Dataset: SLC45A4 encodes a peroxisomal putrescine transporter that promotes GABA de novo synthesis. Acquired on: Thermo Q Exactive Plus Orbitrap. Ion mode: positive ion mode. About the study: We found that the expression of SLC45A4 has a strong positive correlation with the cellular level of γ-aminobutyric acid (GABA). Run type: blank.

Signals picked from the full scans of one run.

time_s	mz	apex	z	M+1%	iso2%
98	145.097	4.6e4	-	-	-
98	366.138	2.5e4	-	-	-
98	225.029	2.3e4	-	-	-
98	172.028	4.3e4	-	-	-
98	143.081	3.3e4	-	-	-
98	164.115	2.9e4	-	-	-
99	380.253	2.7e4	-	-	-
99	196.004	3.4e4	-	-	-
99	162.008	3.4e4	-	-	-
100	144.032	3.0e4	-	-	-
100	197.992	3.0e4	-	-	-
101	176.023	3.5e4	-	-	-
101	362.933	3.4e4	-	-	-
101	331.002	3.3e4	-	-	-
101	167.013	2.4e4	-	-	-
101	313.985	4.2e4	-	-	-
101	264.977	2.7e4	-	-	-
102	702.211	3.2e4	-	-	-
102	555.175	2.9e4	-	-	-
102	156.149	5.0e4	-	-	-
102	112.095	2.9e4	-	-	-
102	449.336	2.7e4	-	-	-
102	209.993	2.7e4	-	-	-
102	389.111	3.2e4	-	-	-
102	215.157	2.8e4	-	-	-
102	101.079	2.5e4	-	-	-
103	342.975	3.3e4	-	-	-
103	629.194	2.9e4	-	-	-
103	146.081	2.8e4	-	-	-
103	172.169	2.5e4	-	-	-
103	203.032	3.7e4	-	-	-
103	266.174	2.8e4	-	-	-
104	116.126	2.4e4	-	-	-
104	394.288	3.0e4	-	-	-
105	107.071	2.6e4	-	-	-
105	316.226	2.6e4	-	-	-
105	520.918	2.4e4	-	-	-
106	133.101	3.3e4	-	-	-
106	254.996	3.2e4	-	-	-
106	150.063	2.2e4	-	-	-
106	162.969	2.5e4	-	-	-
106	226.047	3.3e4	-	-	-
107	321.957	3.3e4	-	-	-
107	97.076	3.0e4	-	-	-
107	75.100	2.6e4	-	-	-
107	282.932	3.8e4	-	-	-
107	167.013	2.5e4	-	-	-
107	186.112	2.4e4	-	-	-
108	111.055	2.6e4	-	-	-
108	161.096	2.5e4	-	-	-
108	132.089	3.3e4	-	-	-
109	286.248	3.3e4	-	-	-
109	422.289	2.6e4	-	-	-
109	188.128	2.1e4	-	-	-
109	362.934	3.3e4	-	-	-
109	240.143	2.5e4	-	-	-
110	197.960	4.1e4	-	-	-
110	420.278	2.9e4	-	-	-
110	449.336	2.3e4	-	-	-
111	204.101	2.2e4	-	-	-
111	133.101	2.9e4	-	-	-
111	420.318	2.5e4	-	-	-
111	269.208	2.4e4	-	-	-
111	164.115	2.7e4	-	-	-
111	229.235	2.2e4	-	-	-
111	256.263	2.2e4	-	-	-
112	184.889	3.4e4	-	-	-
112	423.944	3.1e4	-	-	-
112	221.138	2.4e4	-	-	-
112	382.968	3.9e4	-	-	-
113	135.080	2.4e4	-	-	-
113	305.948	3.2e4	-	-	-
114	155.154	2.8e4	-	-	-
114	341.991	2.6e4	-	-	-
114	338.107	2.4e4	-	-	-
115	185.117	2.2e4	-	-	-
115	341.941	3.1e4	-	-	-
115	102.055	2.3e4	-	-	-
115	256.263	2.3e4	-	-	-
116	347.958	3.3e4	-	-	-
116	399.177	3.3e4	-	-	-
116	172.112	2.9e4	-	-	-
116	249.184	2.2e4	-	-	-
116	445.383	3.0e4	-	-	-
116	448.289	2.5e4	-	-	-
117	250.177	3.6e4	-	-	-
117	84.064	2.7e4	-	-	-
117	179.106	2.6e4	-	-	-
117	151.011	2.5e4	-	-	-
117	182.009	3.0e4	-	-	-
118	169.133	2.4e4	-	-	-
118	215.157	3.2e4	-	-	-
118	338.218	3.2e4	-	-	-
118	178.035	3.1e4	-	-	-
118	250.164	2.6e4	-	-	-
118	236.128	2.3e4	-	-	-
118	484.253	2.1e4	-	-	-
119	307.247	3.6e4	-	-	-
119	204.102	3.8e4	-	-	-
119	161.096	2.3e4	-	-	-
